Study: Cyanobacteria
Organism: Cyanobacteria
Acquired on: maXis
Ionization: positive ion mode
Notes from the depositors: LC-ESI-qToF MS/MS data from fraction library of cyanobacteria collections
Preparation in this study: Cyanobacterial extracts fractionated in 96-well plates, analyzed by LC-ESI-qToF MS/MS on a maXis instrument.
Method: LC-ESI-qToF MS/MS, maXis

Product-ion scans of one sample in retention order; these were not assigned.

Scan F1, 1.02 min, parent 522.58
peak_mz = 522.60,507.50,498.49,300.91,369.44,480.50,256.81,365.14,442.49,444.06,480.47,489.48,218.90,388.87,443.14,472.64,451.50,498.72,509.48,371.91,361.24,208.94
I(rel) = 1000,159,88,73,60,59,56,56,56,53,53,53,51,51,50,50,49,49,49,48,47,46

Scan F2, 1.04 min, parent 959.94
peak_mz = 959.96,958.00,917.70,847.62,817.64,960.25,951.82,854.24,841.06,841.70,387.02,858.96,447.04,928.20,948.43,301.14,706.60
I(rel) = 1000,78,48,43,41,40,39,39,37,37,35,34,32,32,32,31,31

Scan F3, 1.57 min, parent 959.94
peak_mz = 959.96,960.06,793.28,826.01,851.03,372.86,780.75,799.80,875.82,481.74,329.24,878.41,807.66,815.19,798.33,922.02,414.25,555.87,723.34,763.79,789.99,834.49
I(rel) = 1000,142,61,59,59,58,58,56,56,55,53,52,51,51,50,49,47,46,46,46,45,45

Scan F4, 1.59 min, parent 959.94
peak_mz = 959.96,957.97,761.60,852.81,765.92,789.35,784.57,257.11,830.32,197.11,643.18,840.93,790.29,941.99,875.55,913.17,247.15,848.73,809.72,815.11,831.73,838.81
I(rel) = 1000,64,59,53,52,52,51,49,49,48,46,46,45,45,44,44,41,41,40,40,40,40

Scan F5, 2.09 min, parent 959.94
peak_mz = 959.97,957.94,379.49,957.98,829.59,396.97,775.69,566.28,943.84,922.08,443.09,816.80,889.47,531.25,941.76,774.22,790.88,875.93,911.01,674.27,431.85
I(rel) = 1000,95,61,59,58,53,53,51,51,49,48,48,45,44,43,42,42,42,42,41,40

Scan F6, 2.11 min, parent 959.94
peak_mz = 959.96,958.00,888.66,780.79,374.84,944.92,101.00,659.63,557.79,804.82,791.13
I(rel) = 1000,187,84,64,62,61,58,58,57,51,50

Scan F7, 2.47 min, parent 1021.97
peak_mz = 943.99,944.99,558.49,519.48,801.81,705.29,498.49,558.97,148.00,538.48,523.42,850.36,636.71,559.48,514.76,792.23,823.79,857.98,799.55,789.96,944.13,949.54
I(rel) = 1000,200,172,139,111,82,79,77,76,70,68,68,65,63,62,62,62,62,60,59,59,59

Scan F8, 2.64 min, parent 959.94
peak_mz = 959.97,457.41,714.36,920.80,868.17,363.01,774.12,580.81,684.01,421.99,797.70,496.67,571.52,767.71,824.61,881.78,629.21,835.33,158.96,873.12,196.08,330.21
I(rel) = 1000,79,77,77,76,74,71,70,70,68,68,67,62,62,62,61,60,60,57,57,54,52

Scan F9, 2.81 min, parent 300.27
peak_mz = 300.28,140.14,240.99,263.73,300.46,257.25,243.72,169.09,255.13,218.94,232.17,246.97,50.13,195.14,233.12,181.05,171.62,220.49,300.05,239.02,240.95,244.20
I(rel) = 1000,64,51,48,48,47,34,33,33,33,32,31,31,31,30,30,29,29,29,29,29,29

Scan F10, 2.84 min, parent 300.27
peak_mz = 300.28,171.05,263.73,220.93,253.21,261.08,293.91,234.50,229.08,264.23,209.15,261.95,269.51,203.03,219.95,142.92,245.07,249.06,166.09,200.74,241.00,235.17
I(rel) = 1000,42,35,34,31,30,27,27,26,26,26,26,26,25,25,24,24,24,24,24,24,23

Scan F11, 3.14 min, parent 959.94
peak_mz = 959.97,399.24,935.28,957.97,914.51,622.82,847.96,556.96,863.82,634.75,849.85,879.85,609.72,723.41,881.04,888.73,890.40,803.12,958.16,614.39,866.08,960.13
I(rel) = 1000,76,72,70,69,68,68,65,62,61,61,61,60,60,60,60,58,57,54,53,53,53

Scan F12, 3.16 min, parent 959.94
peak_mz = 959.96,311.93,421.07,826.80,867.31,848.30,756.24,809.38,634.99,690.81,868.16,913.78,891.89,669.80,866.80,682.77,802.29,883.80,271.13,731.91,200.90,740.64
I(rel) = 1000,67,63,63,62,60,56,54,53,53,53,53,51,50,50,47,46,46,44,44,43,43

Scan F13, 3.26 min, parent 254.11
peak_mz = 254.12,196.96,178.95,164.11,252.40,135.09,178.09,254.07,77.95,187.03,189.16,195.68,233.16,179.02,207.14,252.20,77.91,219.22,253.85,159.00,194.99,251.74
I(rel) = 1000,119,95,84,79,71,64,63,62,62,58,58,56,55,55,54,53,53,53,52,52,52

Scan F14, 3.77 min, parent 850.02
peak_mz = 437.20,438.19,808.01,850.05,439.20,693.98,75.26,543.95,592.79,158.96,288.92,296.97,814.15,699.83,270.33,748.34,77.87,658.84,850.00,564.93,655.97,773.02
I(rel) = 1000,259,206,147,141,110,85,79,76,68,67,67,67,63,62,60,59,59,57,56,56,56

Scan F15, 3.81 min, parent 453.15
peak_mz = 453.17,370.91,370.64,442.03,300.54,299.90,184.30,299.58,377.93,387.75,451.21,213.07,424.89,264.32,181.93,209.11,423.07,209.07,350.54,375.17,206.26,239.97
I(rel) = 1000,15,15,14,13,13,12,12,12,12,12,11,11,11,11,11,11,10,10,10,10,10

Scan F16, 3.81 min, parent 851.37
peak_mz = 437.19,438.20,808.00,439.20,221.95,809.01,436.96,226.94,650.78,553.84,589.66,604.75,646.17,453.16,623.09,719.92,810.01,675.99,753.23,851.40,437.27,439.44
I(rel) = 1000,440,252,121,105,88,85,81,77,72,72,72,72,71,67,67,67,64,64,61,60,60

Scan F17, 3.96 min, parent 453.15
peak_mz = 453.17,451.21,385.07,424.88,414.29,379.88,278.22,304.88,449.13,186.91,258.28,128.01,272.10,290.89,336.86,367.93,372.49,190.99,301.13,276.89,301.16,266.89
I(rel) = 1000,99,97,97,92,90,88,88,86,84,84,81,81,81,81,81,81,79,79,77,77,75

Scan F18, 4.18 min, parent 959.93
peak_mz = 959.97,520.54,411.27,847.18,907.99,880.72,418.89,901.62,873.62,294.93,762.25,854.25,429.11,671.69,769.26,847.37,859.80,809.93,826.84,386.99,852.25,865.50
I(rel) = 1000,65,54,52,52,49,48,48,47,46,44,44,43,43,43,43,43,41,41,40,40,40

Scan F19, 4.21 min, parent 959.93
peak_mz = 959.96,273.16,327.20,871.81,958.00,881.66,362.85,626.71,851.60,853.37,158.97,226.61,490.98,856.21,489.26,506.83,869.23,230.92,828.67,873.38,883.62,822.01
I(rel) = 1000,63,44,41,39,37,37,37,36,36,34,34,34,34,33,33,33,32,32,32,32,31

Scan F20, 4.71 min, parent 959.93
peak_mz = 959.96,876.76,851.68,870.92,838.74,807.23,812.69,812.14,836.71,855.61,940.95,226.94,890.69,227.96,959.83,959.78,692.84,212.28,417.94,921.50,680.21,795.32
I(rel) = 1000,54,48,44,43,41,41,40,40,40,40,39,39,38,38,37,36,35,35,35,34,34

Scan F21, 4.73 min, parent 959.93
peak_mz = 959.97,394.31,872.72,911.21,874.76,940.95,733.70,910.76,808.71,829.38,844.14,895.28,911.67,441.30,801.79,831.62,911.30,957.97,652.85,868.43,901.71,933.90
I(rel) = 1000,57,54,41,40,39,38,38,34,34,33,33,33,32,32,32,32,32,31,31,31,31

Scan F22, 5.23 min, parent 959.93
peak_mz = 959.97,906.68,878.46,402.95,848.60,915.23,220.94,226.96,932.92,850.21,891.45,914.25,743.66,879.23,562.77,791.67,136.05,565.16,883.55,863.82,873.78,890.31
I(rel) = 1000,48,44,43,43,43,41,40,39,39,38,38,37,35,32,32,31,31,31,30,30,30

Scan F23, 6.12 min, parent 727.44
peak_mz = 727.46,226.95,383.41,491.76,598.87,622.00,431.88,727.31,610.34,596.76,659.80,635.42,673.30,127.85,611.87,624.31,294.98,684.72,158.96,589.78,641.22,359.19
I(rel) = 1000,105,63,55,53,53,52,51,49,48,47,45,45,44,44,42,40,40,39,39,38,37

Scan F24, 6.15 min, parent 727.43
peak_mz = 727.46,303.14,135.05,226.95,632.73,219.51,572.82,261.09,727.65,658.37,562.31,319.15,414.87,418.44,468.53,133.98,657.91,291.12,597.08,307.19,551.82,727.34
I(rel) = 1000,67,45,38,38,37,37,36,36,35,34,33,33,33,33,32,32,31,31,31,31,31

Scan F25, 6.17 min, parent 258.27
peak_mz = 258.28,256.26,256.30,258.19,215.65,109.06,244.94,203.11,240.27,90.98,176.09,245.15,214.91,219.10,228.48,179.88,188.11,181.09,215.12,58.80,215.21,149.07
I(rel) = 1000,181,176,76,74,71,71,70,65,63,63,63,62,62,62,61,59,58,56,54,54,53

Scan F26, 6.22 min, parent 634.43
peak_mz = 634.45,522.80,226.95,634.22,147.08,158.96,214.16,553.79,311.19,65.76,437.93,362.92,607.73,247.21,475.33,133.51,430.91,550.82,416.78,511.02,501.91,519.83
I(rel) = 1000,526,520,375,362,342,335,329,309,303,303,296,296,290,290,283,283,283,276,276,270,270

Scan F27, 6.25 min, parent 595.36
peak_mz = 595.38,592.44,303.25,566.92,226.96,527.23,325.85,548.49,554.71,215.10,302.14,595.51,338.96,426.44,498.95,155.06,243.12,457.84,183.10,412.96,212.13,584.50
I(rel) = 1000,30,26,24,22,22,21,21,20,20,20,20,19,19,19,19,19,19,19,19,18,18

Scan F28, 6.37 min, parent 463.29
peak_mz = 463.31,337.16,463.08,136.05,340.84,386.85,171.07,244.97,405.15,241.24,349.96,421.41,388.86,461.21,356.89,393.40,421.03,452.87,295.36,282.98,127.03,219.09
I(rel) = 1000,52,44,39,37,34,33,33,32,32,32,32,31,31,28,28,28,28,27,26,26,26

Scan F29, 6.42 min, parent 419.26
peak_mz = 419.28,419.18,343.77,350.89,349.19,200.97,282.91,373.21,330.90,345.41,417.23,220.96,281.90,238.08,369.92,387.01,53.89,213.08,350.12,307.26,380.89,288.92
I(rel) = 1000,495,92,90,85,79,76,76,70,70,70,65,63,62,62,61,59,59,59,58,58,56

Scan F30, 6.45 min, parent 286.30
peak_mz = 286.31,284.33,156.15,255.00,70.27,180.15,157.00,202.02,220.93,260.12,284.30,240.06,266.93,67.06,99.17,284.17,273.21,125.98,174.98,189.92,270.24,165.99
I(rel) = 1000,126,108,101,96,94,92,92,91,91,87,86,84,79,77,77,75,73,73,73,73,72

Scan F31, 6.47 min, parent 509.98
peak_mz = 507.33,508.33,398.85,439.15,176.97,478.91,173.20,234.12,438.36,493.90,497.30,220.94,284.89,340.87,365.14,381.18,357.91,205.36,395.06,399.27,347.17,389.98
I(rel) = 1000,302,112,100,91,91,83,82,82,82,82,80,80,80,80,80,78,76,76,76,74,72

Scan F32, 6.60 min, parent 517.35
peak_mz = 517.37,498.49,271.73,270.33,445.01,157.11,498.98,291.22,234.90,451.50,433.48,177.06,304.90,382.86,500.51,368.59,452.16,480.48,451.26,230.98,314.19,517.25
I(rel) = 1000,178,99,83,83,82,79,77,76,74,73,68,68,67,67,64,64,64,63,61,61,61

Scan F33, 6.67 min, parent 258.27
peak_mz = 258.28,189.16,256.30,178.99,256.27,179.98,201.94,226.18,241.28,258.01,64.09,167.15,170.01,188.92,220.20,218.61,214.93,122.99,172.57,217.99,241.16,98.98
I(rel) = 1000,187,162,116,116,106,93,90,90,90,88,88,88,86,83,81,76,74,72,72,72,71

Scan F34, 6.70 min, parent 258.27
peak_mz = 258.28,256.30,256.26,169.56,258.14,121.10,175.14,219.11,190.99,215.13,170.00,158.06,229.15,238.09,255.26,158.92,227.43,207.19,113.98,227.16,258.39,117.08
I(rel) = 1000,117,91,88,83,76,76,74,70,70,68,67,67,67,67,65,61,59,58,58,58,56

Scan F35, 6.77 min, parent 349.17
peak_mz = 349.18,270.32,217.10,265.04,299.23,233.15,285.94,347.23,272.92,235.14,125.24,230.88,324.10,349.32,168.05,185.93,249.18,349.27,206.98,301.86,349.23,136.98
I(rel) = 1000,101,75,71,68,67,67,67,66,63,62,62,62,62,56,56,56,56,55,55,55,54

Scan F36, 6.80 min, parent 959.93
peak_mz = 959.96,226.95,418.88,64.42,859.89,515.11,310.90,562.90,175.95,860.73,534.85,840.52,908.28,311.19,863.83,875.37,893.31,594.38,778.83,796.39,803.17,602.91
I(rel) = 1000,120,45,45,43,42,40,40,39,39,38,37,37,36,36,35,35,34,34,34,34,33

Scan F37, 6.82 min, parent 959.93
peak_mz = 959.96,430.91,415.03,472.93,888.18,268.97,918.24,876.65,856.28,891.71,653.39,739.20,616.40,826.88,878.63,882.19,315.15,914.80,158.96,278.89,577.86,657.98
I(rel) = 1000,75,48,48,48,47,47,45,43,43,41,39,38,38,38,38,37,37,36,36,36,36

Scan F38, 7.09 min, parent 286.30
peak_mz = 286.31,284.33,88.23,200.43,256.17,196.18,220.19,286.36,250.31,101.40,89.90,245.96,256.10,286.13,267.00,238.96,127.15,169.99,274.92,163.17,168.99,220.93
I(rel) = 1000,198,50,48,43,42,40,40,38,38,37,37,37,37,36,35,35,35,35,34,34,34

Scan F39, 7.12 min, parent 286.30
peak_mz = 286.31,284.33,284.29,256.60,219.90,172.24,191.70,266.65,172.75,286.22,127.15,218.93,250.94,108.34,171.14,268.30,198.52,142.00,225.17,252.63,229.35,175.11
I(rel) = 1000,120,73,30,28,28,28,28,27,27,26,26,26,25,25,25,25,24,24,24,23,23

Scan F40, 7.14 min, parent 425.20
peak_mz = 425.22,288.92,365.19,423.44,345.53,423.36,366.20,387.14,425.09,424.98,425.03,197.01,399.84,100.75,378.23,289.93,130.05,222.94,329.22,361.69,380.87,189.79
I(rel) = 1000,117,64,52,49,42,41,38,36,34,34,33,31,31,30,28,28,28,28,28,28,27

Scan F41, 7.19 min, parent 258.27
peak_mz = 258.28,258.32,241.27,256.27,256.30,239.15,172.17,127.15,181.08,223.66,179.00,189.16,197.98,258.16,131.94,158.94,236.95,74.34,197.01,229.21,238.10,233.02
I(rel) = 1000,180,137,132,126,119,108,103,99,99,92,92,90,88,85,85,85,83,81,79,79,77

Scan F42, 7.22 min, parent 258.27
peak_mz = 258.28,256.26,175.67,246.92,178.99,198.05,151.88,215.65,231.11,149.12,173.95,211.99,244.80,221.49,113.97,238.18,155.18,220.40,252.08,215.16,92.75,141.99
I(rel) = 1000,91,71,71,70,70,68,66,66,63,63,61,61,59,58,58,55,55,53,49,48,48

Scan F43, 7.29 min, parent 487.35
peak_mz = 487.36,419.19,288.94,442.20,468.13,228.11,225.91,350.97,440.69,353.32,321.89,386.22,468.09,485.79,324.89,158.96,449.79,240.98,308.86,407.19,443.21,460.18
I(rel) = 1000,188,183,176,126,124,117,117,114,112,108,108,108,108,105,98,98,96,96,96,96,96

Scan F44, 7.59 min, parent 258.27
peak_mz = 258.28,256.27,256.30,179.00,219.09,100.96,183.11,218.90,213.18,206.82,178.80,102.09,114.22,192.90,193.09,111.24,222.62,239.15,258.19,117.07,255.92,189.17
I(rel) = 1000,682,162,83,83,80,79,76,71,70,69,67,67,67,67,66,64,61,60,58,57,55

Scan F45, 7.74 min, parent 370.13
peak_mz = 370.15,338.12,310.11,311.12,305.18,199.02,339.12,146.06,250.83,306.10,340.12,220.93,254.10,186.93,147.07,157.14,369.88,102.29,84.10,214.91,229.19,295.56
I(rel) = 1000,247,168,94,92,84,84,79,78,78,76,74,74,73,69,68,68,66,65,65,65,65

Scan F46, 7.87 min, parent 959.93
peak_mz = 959.97,753.84,722.64,226.94,690.49,668.22,916.26,129.99,936.76,901.15,923.46,871.96,371.16,242.94,918.24,852.75,868.74,475.20,813.60,855.20,878.71,270.98
I(rel) = 1000,92,82,80,80,76,75,73,71,69,68,67,65,64,64,62,62,60,60,60,60,57

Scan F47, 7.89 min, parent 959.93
peak_mz = 959.96,226.95,594.73,135.05,955.65,911.94,957.40,794.76,582.84,441.86,880.34,913.15,437.15,742.81,243.96,486.88,424.89,913.78,320.25,928.23,646.70,955.69
I(rel) = 1000,130,110,106,106,102,99,89,87,86,80,80,78,78,76,76,74,74,73,73,71,71

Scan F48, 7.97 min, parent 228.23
peak_mz = 228.23,145.93,90.98,186.95,122.20,128.95,179.97,130.57,196.10,131.63,163.15,221.64,146.93,161.11,162.09,175.12,202.37,212.64,88.41,188.03,215.05,81.99
I(rel) = 1000,130,61,49,49,45,45,41,41,40,40,40,39,38,38,37,37,37,36,36,36,34

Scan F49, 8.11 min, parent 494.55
peak_mz = 494.57,288.92,362.93,226.95,199.62,295.10,488.79,282.20,356.92,407.83,356.89,493.00,153.51,262.02,262.95,140.07,259.59,414.09,428.90,449.32,484.88,225.04
I(rel) = 1000,182,163,101,99,91,89,87,84,84,81,81,79,79,79,77,77,77,75,75,75,72

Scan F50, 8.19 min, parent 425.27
peak_mz = 425.29,288.91,425.24,327.24,357.13,404.06,378.65,133.88,423.27,220.94,235.14,343.97,357.16,189.12,320.38,259.06,314.79,415.01,301.18,384.01,183.05,223.10
I(rel) = 1000,163,133,91,89,88,86,84,83,81,79,79,77,76,76,69,69,69,67,67,66,66

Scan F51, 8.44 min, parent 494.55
peak_mz = 494.56,226.95,288.92,271.32,155.11,283.23,339.25,112.39,492.43,205.10,491.29,494.82,357.14,492.67,356.92,425.94,424.88,469.15,113.53,426.94,168.85,492.30
I(rel) = 1000,94,76,62,60,52,52,51,51,50,50,50,49,49,48,47,45,45,44,44,43,42

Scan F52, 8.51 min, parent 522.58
peak_mz = 522.60,226.96,507.49,442.29,482.82,520.33,406.89,451.48,498.99,324.93,498.49,433.65,296.17,203.00,520.83,173.63,220.93,235.80,344.35,388.85,406.22,466.11
I(rel) = 1000,167,106,89,84,84,83,83,83,78,78,77,75,73,70,69,69,67,67,67,66,66

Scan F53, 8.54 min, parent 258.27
peak_mz = 258.28,50.58,95.09,242.52,113.13,230.98,250.93,199.56,256.27,53.29,189.16,153.13,258.24,240.28,258.59,153.17,198.02,258.00,179.14,77.77,118.69,170.01
I(rel) = 1000,110,102,96,88,84,84,83,83,79,78,73,73,71,71,66,65,63,62,60,58,57

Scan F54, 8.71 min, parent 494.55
peak_mz = 494.57,226.95,288.92,431.17,210.13,450.79,494.50,158.96,125.32,451.25,192.94,246.14,323.40,365.13,294.94,319.26,362.93,494.36,237.21,220.94,116.21,427.14
I(rel) = 1000,133,92,84,57,57,56,54,53,52,51,49,49,49,48,48,48,48,47,46,45,45

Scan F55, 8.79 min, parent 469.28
peak_mz = 469.29,432.14,264.93,467.27,429.82,289.15,463.31,318.79,107.97,466.32,285.12,334.92,469.37,391.22,300.24,466.83,467.54,376.64,386.97,386.85,428.20,217.96
I(rel) = 1000,168,145,143,120,105,105,103,99,97,95,94,94,92,88,86,82,80,80,78,78,76

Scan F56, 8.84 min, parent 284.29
peak_mz = 284.30,247.24,119.42,142.85,177.17,195.07,262.86,95.95,135.66,238.01,244.35,230.88,234.29,247.05,149.12,190.56,105.82,65.93,86.83,284.59,93.56,64.29
I(rel) = 1000,27,22,22,22,21,21,20,20,20,20,19,19,18,18,17,17,16,16,16,16,16

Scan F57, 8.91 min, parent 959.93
peak_mz = 959.97,226.95,854.81,960.20,190.94,917.33,288.92,841.02,914.32,158.96,893.76,203.11,507.80,890.55,294.94,402.99,586.78,702.92,430.90,774.41,887.90,637.70
I(rel) = 1000,150,86,79,78,78,72,72,72,68,65,62,62,62,61,61,59,58,56,56,56,55

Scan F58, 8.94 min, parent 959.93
peak_mz = 959.97,226.95,559.51,227.96,288.87,764.85,244.96,418.88,499.14,200.95,829.75,820.81,886.79,960.10,242.92,959.87,753.80,685.25,288.92,713.35,758.81,902.25
I(rel) = 1000,291,77,76,76,76,72,72,72,69,69,66,66,66,65,65,62,60,59,59,59,59

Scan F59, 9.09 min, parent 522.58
peak_mz = 522.59,320.86,420.67,522.70,391.18,184.89,480.03,520.30,381.31,466.80,270.32,320.25,405.84,411.16,441.30,465.54,235.02,520.56
I(rel) = 1000,124,109,99,83,81,81,81,78,78,76,76,74,74,74,74,72,47

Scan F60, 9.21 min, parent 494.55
peak_mz = 494.57,226.95,288.92,381.30,362.93,453.78,385.23,494.67,393.28,181.10,294.94,158.96,231.68,283.18,428.13,428.21,356.91,382.30,438.84,266.71,133.09,373.29
I(rel) = 1000,73,60,37,34,34,32,30,20,19,19,19,19,19,19,19,18,18,18,18,17,17

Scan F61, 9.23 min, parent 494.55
peak_mz = 494.57,288.93,362.93,494.64,424.91,226.96,381.30,373.20,356.92,218.91,457.14,491.34,242.28,385.24,435.87,473.84,298.17,387.21,206.90,226.51,270.31,488.10
I(rel) = 1000,112,88,77,64,63,62,51,51,47,43,41,40,40,40,38,37,37,36,36,36,36

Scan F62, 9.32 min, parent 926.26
peak_mz = 922.01,923.01,924.04,226.96,244.93,386.26,236.00,922.81,644.80,622.90,636.87,504.04,549.72,874.37,786.85,284.93,430.91,665.36,286.14,789.98,306.89,362.93
I(rel) = 1000,450,107,104,70,62,55,55,52,51,51,49,48,48,46,45,45,45,43,42,41,41

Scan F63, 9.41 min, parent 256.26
peak_mz = 256.26,239.17,224.15,185.20,251.04,100.47,195.01,157.09,182.99,223.13,172.89,206.00,216.64,255.90,151.00,117.97,237.23,256.07,186.88,240.27,254.11,196.17
I(rel) = 1000,52,51,49,49,45,44,41,41,40,39,39,38,36,35,35,35,35,34,34,34,33
